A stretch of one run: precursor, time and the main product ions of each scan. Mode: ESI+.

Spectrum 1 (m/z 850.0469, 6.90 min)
[[223.936,5], [232.915,5], [245.941,17], [247.933,13], [299.926,7], [323.146,5], [442.013,5], [543.971,12], [563.962,5], [675.978,9], [806.197,5], [807.999,100], [809.001,20], [850.045,23]]

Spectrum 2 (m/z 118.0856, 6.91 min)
[[107.010,13], [118.088,100]]

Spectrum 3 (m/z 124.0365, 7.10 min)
[[98.006,11], [124.035,100]]

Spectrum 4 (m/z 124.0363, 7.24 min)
[[84.063,19], [116.970,15], [124.036,100]]

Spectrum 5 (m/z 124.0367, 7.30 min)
[[115.962,35], [124.036,100]]

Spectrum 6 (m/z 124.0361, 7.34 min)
[[105.018,32], [124.037,100]]

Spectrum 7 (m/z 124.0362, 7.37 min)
[[117.969,27], [124.038,100]]

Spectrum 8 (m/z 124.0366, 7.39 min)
[[83.059,45], [106.010,18], [107.062,17], [124.034,100]]

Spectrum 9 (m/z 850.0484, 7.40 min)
[[147.949,6], [232.925,9], [243.935,6], [245.935,27], [320.913,8], [359.191,6], [471.961,9], [559.512,12], [563.969,10], [675.972,17], [807.938,12], [808.002,100], [808.990,12], [850.050,21]]

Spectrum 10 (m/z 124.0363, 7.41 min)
[[91.019,36], [92.950,20], [108.069,37], [124.035,100]]

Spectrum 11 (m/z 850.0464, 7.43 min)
[[183.958,6], [245.940,16], [246.922,7], [248.918,11], [249.028,4], [299.936,8], [313.168,4], [451.946,4], [564.032,4], [675.975,11], [808.003,100], [809.003,18], [841.753,8], [850.038,12]]

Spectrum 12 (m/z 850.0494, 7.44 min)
[[191.143,10], [212.041,9], [225.936,12], [227.922,24], [243.939,26], [247.025,14], [247.933,12], [248.911,9], [471.965,12], [563.959,16], [675.993,10], [694.981,11], [808.001,100], [808.982,14]]

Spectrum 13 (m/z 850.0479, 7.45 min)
[[212.915,9], [236.961,9], [243.942,12], [245.938,16], [246.916,12], [543.958,11], [656.973,7], [675.984,12], [693.986,11], [808.008,100], [809.014,17], [810.012,9], [810.053,9], [850.038,8]]

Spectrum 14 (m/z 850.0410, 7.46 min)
[[155.983,6], [183.950,7], [244.925,8], [245.935,10], [399.022,5], [592.015,7], [592.585,7], [655.982,10], [675.988,12], [676.993,5], [807.875,6], [808.002,100], [809.007,14], [850.041,9]]

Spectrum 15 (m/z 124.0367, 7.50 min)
[[123.097,12], [124.034,5], [124.063,10], [124.085,100]]

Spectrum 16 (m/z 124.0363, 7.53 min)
[[97.009,14], [124.040,100]]

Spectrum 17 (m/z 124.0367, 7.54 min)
[[80.049,16], [83.060,28], [124.035,100]]

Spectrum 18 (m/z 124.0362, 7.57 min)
[[124.036,59], [124.086,100]]

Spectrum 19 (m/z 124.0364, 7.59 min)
[[89.002,47], [124.034,100]]

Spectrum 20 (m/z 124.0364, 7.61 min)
[[107.059,54], [124.038,100]]

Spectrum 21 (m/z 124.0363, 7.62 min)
[[123.078,9], [123.097,10], [124.036,22], [124.086,100]]

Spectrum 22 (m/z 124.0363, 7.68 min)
[[106.010,70], [124.036,100]]

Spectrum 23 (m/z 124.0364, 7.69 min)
[[106.007,18], [124.037,100]]

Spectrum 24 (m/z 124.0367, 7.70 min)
[[83.062,8], [124.037,100]]

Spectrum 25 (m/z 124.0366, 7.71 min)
[[123.086,14], [124.038,23], [124.087,100]]

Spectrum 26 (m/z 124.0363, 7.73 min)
[[97.010,27], [124.038,100]]

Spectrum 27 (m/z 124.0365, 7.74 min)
[[117.510,22], [124.035,100]]

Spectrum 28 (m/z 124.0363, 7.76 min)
[[97.017,23], [124.038,100]]

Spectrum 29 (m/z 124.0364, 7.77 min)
[[123.091,11], [123.964,2], [124.034,14], [124.086,100]]

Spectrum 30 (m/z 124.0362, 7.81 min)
[[83.059,100]]

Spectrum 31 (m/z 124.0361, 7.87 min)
[[97.013,57], [124.037,100]]

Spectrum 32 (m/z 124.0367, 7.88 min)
[[83.059,44], [124.040,100]]

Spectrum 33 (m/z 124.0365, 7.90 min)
[[83.059,41], [124.037,100]]

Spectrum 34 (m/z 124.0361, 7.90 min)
[[98.009,20], [124.038,100]]

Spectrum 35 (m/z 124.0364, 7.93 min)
[[116.001,13], [124.035,100]]

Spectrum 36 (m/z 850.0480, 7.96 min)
[[245.931,5], [246.921,6], [248.914,5], [249.904,5], [451.954,5], [564.961,5], [583.977,6], [675.979,10], [676.999,8], [693.969,5], [808.004,100], [809.002,25], [810.008,7], [850.043,6]]

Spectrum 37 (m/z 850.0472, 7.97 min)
[[126.973,5], [212.908,6], [229.920,6], [243.944,4], [245.934,16], [246.915,6], [273.200,4], [299.928,7], [563.969,8], [635.983,5], [675.981,6], [807.999,100], [809.002,15], [850.052,14]]

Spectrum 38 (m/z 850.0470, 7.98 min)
[[184.890,7], [212.914,8], [227.928,11], [229.952,7], [243.940,7], [245.923,7], [246.922,10], [299.931,8], [451.958,11], [563.966,12], [675.977,7], [808.000,100], [809.010,11], [850.057,12]]

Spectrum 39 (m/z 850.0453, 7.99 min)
[[117.092,5], [125.094,4], [149.940,4], [164.956,5], [214.910,5], [225.928,5], [232.908,4], [236.952,6], [238.960,4], [243.943,11], [696.002,5], [808.002,100], [808.997,10], [809.994,9]]

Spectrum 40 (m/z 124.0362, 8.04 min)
[[83.058,16], [85.059,18], [95.061,14], [97.032,16], [124.037,100]]

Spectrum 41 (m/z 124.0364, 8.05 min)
[[83.061,68], [98.011,30], [124.036,100]]

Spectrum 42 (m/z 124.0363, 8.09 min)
[[83.062,18], [124.038,100]]

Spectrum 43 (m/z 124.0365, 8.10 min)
[[83.058,17], [124.035,100]]

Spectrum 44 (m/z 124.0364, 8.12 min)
[[83.060,73], [90.948,32], [99.952,26], [124.035,100]]

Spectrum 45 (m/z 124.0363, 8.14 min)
[[84.055,14], [112.034,11], [124.037,100]]

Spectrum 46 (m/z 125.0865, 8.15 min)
[[84.057,59], [85.041,100]]

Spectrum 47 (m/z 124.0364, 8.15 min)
[[83.062,16], [116.969,12], [124.038,100]]

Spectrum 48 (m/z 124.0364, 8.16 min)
[[84.045,22], [106.011,16], [124.038,100]]

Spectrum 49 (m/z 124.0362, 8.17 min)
[[83.059,50], [97.009,21], [124.038,100]]

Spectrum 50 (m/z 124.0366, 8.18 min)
[[83.059,12], [112.952,16], [124.036,100]]

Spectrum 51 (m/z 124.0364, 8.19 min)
[[82.062,23], [83.065,19], [107.058,18], [107.085,14], [122.057,21], [124.038,100]]

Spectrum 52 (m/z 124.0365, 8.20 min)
[[85.042,100]]

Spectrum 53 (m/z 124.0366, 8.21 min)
[[83.059,47], [124.036,100]]

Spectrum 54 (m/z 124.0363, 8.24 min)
[[83.059,8], [97.063,11], [98.060,13], [107.062,10], [124.037,100]]

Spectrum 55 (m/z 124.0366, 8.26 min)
[[83.060,15], [124.037,100]]

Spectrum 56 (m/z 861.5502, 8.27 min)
[[149.058,32], [163.110,100], [219.173,48], [415.175,58], [416.173,17], [471.239,85], [472.242,23], [527.299,69], [528.303,20], [581.240,35], [582.237,29], [637.303,38], [675.351,19], [693.375,18]]

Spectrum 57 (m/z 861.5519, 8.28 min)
[[149.061,32], [163.112,100], [164.110,15], [219.172,12], [415.177,51], [416.171,14], [471.238,58], [472.237,18], [527.304,37], [528.324,17], [581.232,17], [581.261,13], [637.305,14], [675.338,20]]

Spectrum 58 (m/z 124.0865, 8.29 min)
[[83.061,3], [124.086,100]]

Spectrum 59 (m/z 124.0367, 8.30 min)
[[84.049,23], [124.033,100]]

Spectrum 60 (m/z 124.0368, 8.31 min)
[[78.034,27], [83.061,38], [84.081,20], [97.077,16], [107.060,11], [108.037,14], [124.037,100]]

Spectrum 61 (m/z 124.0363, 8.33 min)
[[123.090,16], [123.109,3], [123.928,4], [124.038,29], [124.086,100]]

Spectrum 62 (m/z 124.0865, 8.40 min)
[[100.026,1], [124.086,100]]

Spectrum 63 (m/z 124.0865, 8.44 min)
[[84.052,2], [124.087,100]]

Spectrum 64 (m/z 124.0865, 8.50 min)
[[83.062,4], [124.087,100]]

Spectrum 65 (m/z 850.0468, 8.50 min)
[[165.052,2], [225.934,4], [237.108,2], [244.926,5], [245.935,13], [246.922,7], [299.929,2], [319.939,7], [411.937,2], [655.969,6], [675.974,7], [808.000,100], [809.015,13], [850.053,3]]

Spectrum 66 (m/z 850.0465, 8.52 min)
[[177.981,4], [212.918,4], [227.930,6], [245.936,7], [299.926,4], [319.935,5], [391.944,4], [563.970,6], [675.980,8], [695.984,5], [808.000,100], [808.998,13], [810.000,6], [850.042,11]]

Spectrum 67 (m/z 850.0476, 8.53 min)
[[225.930,3], [228.906,5], [236.960,4], [245.937,14], [263.911,4], [319.938,3], [451.960,4], [543.960,6], [563.972,8], [656.971,3], [675.982,12], [808.003,100], [809.008,21], [850.043,14]]

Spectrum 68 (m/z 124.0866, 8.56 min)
[[83.061,6], [124.087,100]]

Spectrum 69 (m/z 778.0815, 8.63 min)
[[184.075,15], [233.980,12], [243.938,24], [245.940,16], [246.924,15], [297.930,17], [371.091,22], [429.956,18], [449.953,22], [561.976,19], [693.942,17], [693.992,100], [694.989,13], [736.035,27]]

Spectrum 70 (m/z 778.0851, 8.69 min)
[[184.072,11], [246.924,9], [249.159,8], [266.985,8], [283.116,11], [530.476,8], [561.947,7], [561.982,18], [693.996,100], [694.962,10], [694.999,14], [736.039,34], [775.378,10], [775.642,7]]

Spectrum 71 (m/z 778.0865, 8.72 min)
[[125.000,10], [137.060,12], [243.938,29], [246.921,9], [371.102,8], [429.955,10], [449.956,9], [561.966,12], [693.992,100], [694.998,18], [695.967,8], [736.034,28], [775.636,10], [778.079,11]]

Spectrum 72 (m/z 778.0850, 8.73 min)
[[155.065,6], [184.074,7], [225.934,9], [243.937,5], [244.929,7], [246.919,10], [285.007,6], [429.954,8], [449.967,7], [561.961,6], [693.987,100], [694.988,21], [736.032,52], [767.626,6]]

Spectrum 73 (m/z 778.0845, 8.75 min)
[[184.076,18], [225.915,7], [244.920,7], [246.921,6], [266.922,9], [429.949,13], [693.916,8], [693.992,100], [694.999,26], [736.046,28], [737.031,7], [775.534,7], [775.643,7], [778.076,14]]

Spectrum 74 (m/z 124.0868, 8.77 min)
[[83.062,3], [124.086,100]]

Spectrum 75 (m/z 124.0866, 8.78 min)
[[83.061,3], [124.087,100]]

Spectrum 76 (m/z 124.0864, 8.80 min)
[[83.061,5], [124.087,100]]

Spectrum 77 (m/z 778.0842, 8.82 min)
[[183.949,6], [184.072,5], [210.103,4], [243.943,10], [244.922,5], [246.919,7], [337.953,5], [449.959,13], [693.991,100], [694.989,14], [736.038,23], [737.015,5], [775.522,6], [776.537,5]]

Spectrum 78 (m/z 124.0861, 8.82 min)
[[123.075,5], [123.092,17], [123.119,5], [123.954,3], [124.037,16], [124.086,100]]

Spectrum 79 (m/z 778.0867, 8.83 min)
[[165.944,9], [184.070,20], [225.002,8], [225.932,8], [237.946,11], [243.941,22], [409.943,8], [469.952,14], [561.973,28], [693.992,100], [695.006,20], [735.980,11], [736.034,25], [775.538,11]]

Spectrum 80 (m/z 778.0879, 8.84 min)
[[184.073,8], [225.936,8], [243.943,13], [297.931,6], [429.949,10], [449.956,6], [541.963,8], [561.971,7], [693.992,100], [694.994,19], [736.042,35], [737.043,6], [775.546,5], [778.086,8]]

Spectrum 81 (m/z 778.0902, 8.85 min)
[[99.048,9], [113.137,5], [243.942,10], [246.920,7], [253.113,5], [264.875,6], [317.937,5], [469.980,7], [541.967,6], [561.967,8], [693.990,100], [694.994,15], [736.057,17], [775.538,8]]

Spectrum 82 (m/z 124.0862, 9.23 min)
[[83.060,3], [124.087,100]]

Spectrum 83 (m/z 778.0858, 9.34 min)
[[236.964,4], [243.941,15], [244.926,5], [253.983,4], [347.998,4], [449.960,6], [541.970,6], [561.966,10], [693.992,100], [695.003,7], [695.996,5], [702.501,5], [736.038,33], [737.039,8]]

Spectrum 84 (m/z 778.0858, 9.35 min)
[[153.991,9], [182.961,8], [243.941,35], [246.919,14], [248.918,14], [429.947,11], [449.957,30], [541.963,8], [561.975,13], [580.012,10], [693.991,100], [695.012,11], [736.004,9], [736.050,17]]

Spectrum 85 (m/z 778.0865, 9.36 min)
[[228.906,5], [243.938,7], [245.941,7], [246.921,10], [297.927,6], [429.946,7], [449.965,8], [561.976,7], [693.992,100], [694.991,14], [695.998,6], [736.042,52], [737.051,6], [778.079,8]]

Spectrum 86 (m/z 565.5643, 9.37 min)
[[142.083,5], [281.291,16], [282.279,56], [283.279,20], [283.314,6], [292.833,5], [299.257,5], [299.302,27], [309.346,16], [310.311,100], [311.318,17], [327.337,24], [328.333,7], [565.565,49]]

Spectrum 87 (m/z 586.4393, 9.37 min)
[[174.029,10], [250.062,16], [251.033,9], [282.172,8], [306.127,19], [362.191,45], [418.254,82], [419.257,15], [420.249,9], [474.316,64], [475.312,14], [530.377,83], [531.378,12], [586.440,100]]

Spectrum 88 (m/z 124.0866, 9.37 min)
[[80.052,4], [124.087,100]]

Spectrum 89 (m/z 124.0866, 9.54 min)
[[83.060,2], [124.085,100]]

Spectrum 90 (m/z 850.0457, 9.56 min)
[[123.041,5], [241.950,6], [245.941,15], [263.906,4], [299.933,6], [431.946,4], [451.948,5], [655.966,5], [656.986,4], [675.983,14], [808.003,100], [808.103,6], [808.995,17], [850.046,6]]

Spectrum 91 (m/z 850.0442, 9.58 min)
[[175.980,7], [212.915,11], [244.926,11], [245.011,8], [245.939,17], [247.932,8], [359.943,8], [471.962,7], [563.975,13], [675.984,17], [808.001,100], [808.958,10], [808.999,32], [850.044,11]]

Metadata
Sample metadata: a blank or control run
